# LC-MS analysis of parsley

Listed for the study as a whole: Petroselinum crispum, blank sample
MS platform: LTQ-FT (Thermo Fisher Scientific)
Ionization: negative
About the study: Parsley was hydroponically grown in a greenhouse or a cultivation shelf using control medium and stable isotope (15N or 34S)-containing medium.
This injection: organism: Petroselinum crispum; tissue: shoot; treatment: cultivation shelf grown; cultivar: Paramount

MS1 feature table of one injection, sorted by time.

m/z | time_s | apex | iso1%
741.4059 | 5045 | 7.7e4 | 35
905.5639 | 5053 | 7.9e4 | 38
971.6114 | 5065 | 3.9e4 | 45
1083.6643 | 5080 | 8.3e4 | 55
504.3098 | 5080 | 3.8e4 | 27
875.4642 | 5116 | 3.4e4 | 46
841.4953 | 5125 | 4.2e4 | 42
875.4643 | 5162 | 3.5e4 | 43
485.2755 | 5170 | 7.6e4 | 23
478.2938 | 5202 | 3.7e4 | 25
295.2277 | 5258 | 8.6e4 | 15
869.3595 | 5354 | 4.6e4 | 45
823.3541 | 5354 | 3.6e4 | 48
705.3484 | 5359 | 3.1e4 | 39
392.2110 | 5361 | 9.0e4 | 17
537.3278 | 5388 | 3.9e4 | 24
504.3096 | 5390 | 2.1e4 | 27
753.4062 | 5428 | 3.9e4 | 36
494.9692 | 5454 | 8.5e4 | 9
430.9733 | 5454 | 7.9e4 | 8
685.3797 | 5478 | 8.5e4 | 32
915.4960 | 5481 | 4.0e4 | 44
711.3956 | 5508 | 4.7e4 | 35
697.3798 | 5511 | 2.1e4 | 37
1035.6640 | 5599 | 2.3e4 | 55
465.3070 | 5623 | 3.5e4 | 23
566.3464 | 5630 | 2.5e4 | -
503.2783 | 5633 | 3.5e4 | 27
559.2913 | 5649 | 3.9e4 | 32
577.2689 | 5665 | 6.3e4 | 27
715.3826 | 5675 | 3.8e4 | 39
585.3065 | 5724 | 1.0e5 | 31
663.4259 | 5740 | 9.1e4 | 39
679.4060 | 5768 | 2.5e4 | 36
725.4114 | 5768 | 2.2e4 | 38
527.3226 | 5781 | 6.9e4 | 29
845.4847 | 5792 | 2.4e4 | 60
737.4112 | 5803 | 2.6e4 | 37
845.4844 | 5830 | 7.1e4 | 54
921.5373 | 5838 | 2.2e4 | 58
823.4849 | 5857 | 3.7e4 | 45
845.4841 | 5863 | 6.1e4 | 49
801.3707 | 5865 | 2.2e4 | 39
727.4269 | 5911 | 3.5e4 | 39
821.4700 | 5922 | 2.5e4 | 41
955.4975 | 5933 | 2.3e4 | 58
515.3224 | 5936 | 1.2e5 | 25
505.2940 | 5936 | 2.9e4 | 27
575.3227 | 5954 | 4.2e4 | 34
661.4107 | 5954 | 3.2e4 | 41
821.4698 | 5965 | 8.2e4 | 47
587.3225 | 5987 | 4.7e4 | 36
998.5785 | 6003 | 2.1e4 | 30
599.4107 | 6008 | 2.7e4 | 46
955.4984 | 6008 | 2.3e4 | 53
635.3802 | 6011 | 2.4e4 | 40
997.5750 | 6013 | 4.0e4 | -
480.9703 | 6015 | 1.0e5 | 11
804.5063 | 6015 | 2.3e4 | 46
753.4433 | 6020 | 6.9e4 | 39
707.4379 | 6020 | 3.1e4 | 43
869.5062 | 6020 | 2.2e4 | 52
821.4694 | 6023 | 6.6e4 | 38
677.4060 | 6023 | 3.2e4 | 44
271.2277 | 6030 | 3.1e4 | -
271.2279 | 6037 | 8.9e4 | 16
679.5004 | 6037 | 2.7e4 | 35
765.4433 | 6037 | 2.5e4 | 45
529.3384 | 6042 | 4.2e4 | 28
519.3097 | 6042 | 3.8e4 | 22
743.4867 | 6045 | 4.3e4 | 37
729.4432 | 6047 | 2.1e4 | 34
709.4815 | 6057 | 4.4e4 | -
412.3069 | 6057 | 3.9e4 | 24
567.3542 | 6072 | 2.8e4 | 32
797.4618 | 6074 | 3.1e4 | 49
537.3070 | 6097 | 7.1e4 | 25
871.5215 | 6102 | 6.3e4 | 52
1115.6032 | 6104 | 2.5e4 | 57
725.4635 | 6107 | 9.5e4 | 42
797.4622 | 6114 | 5.3e4 | 40
577.3387 | 6114 | 2.3e4 | 25
805.4750 | 6120 | 5.1e4 | 45
795.4461 | 6120 | 2.3e4 | 40
315.2541 | 6122 | 2.1e4 | -
805.4749 | 6151 | 4.9e4 | 40
439.2837 | 6154 | 2.3e4 | 22
997.5758 | 6156 | 3.0e4 | 54
299.2592 | 6156 | 2.7e4 | 21
717.3969 | 6156 | 2.7e4 | 37
657.3755 | 6164 | 6.5e4 | 31
445.2393 | 6164 | 2.9e4 | -
443.2422 | 6166 | 8.7e4 | -
535.3641 | 6174 | 3.0e4 | 34
901.5123 | 6176 | 3.1e4 | 54
505.3384 | 6192 | 4.2e4 | 31
495.3097 | 6192 | 3.8e4 | 25
727.4789 | 6194 | 5.9e4 | 45
673.4073 | 6205 | 3.0e4 | 30
807.4905 | 6207 | 7.4e4 | 43
651.3821 | 6207 | 3.7e4 | 42
797.4620 | 6207 | 2.9e4 | 44
470.2613 | 6215 | 5.2e4 | 15
661.4109 | 6218 | 5.0e4 | 45
945.6249 | 6235 | 1.0e5 | 131
1245.8365 | 6235 | 5.5e4 | 123
697.4072 | 6243 | 3.1e4 | 36
607.2564 | 6243 | 3.0e4 | 35
1037.5103 | 6254 | 5.8e4 | 49
1022.5393 | 6254 | 3.1e4 | 33
946.5203 | 6257 | 3.7e4 | -
907.5453 | 6259 | 2.6e4 | 49
1021.5360 | 6265 | 5.5e4 | -
265.1480 | 6265 | 2.9e4 | -
327.2906 | 6282 | 5.4e4 | 19
265.1479 | 6290 | 1.1e5 | 10
733.0701 | 6309 | 5.1e4 | 29
679.1510 | 6309 | 2.2e4 | 28
832.9950 | 6309 | 2.2e4 | 42
336.8585 | 6311 | 1.0e5 | 4
482.7889 | 6311 | 4.4e4 | -
628.7187 | 6311 | 4.3e4 | 8
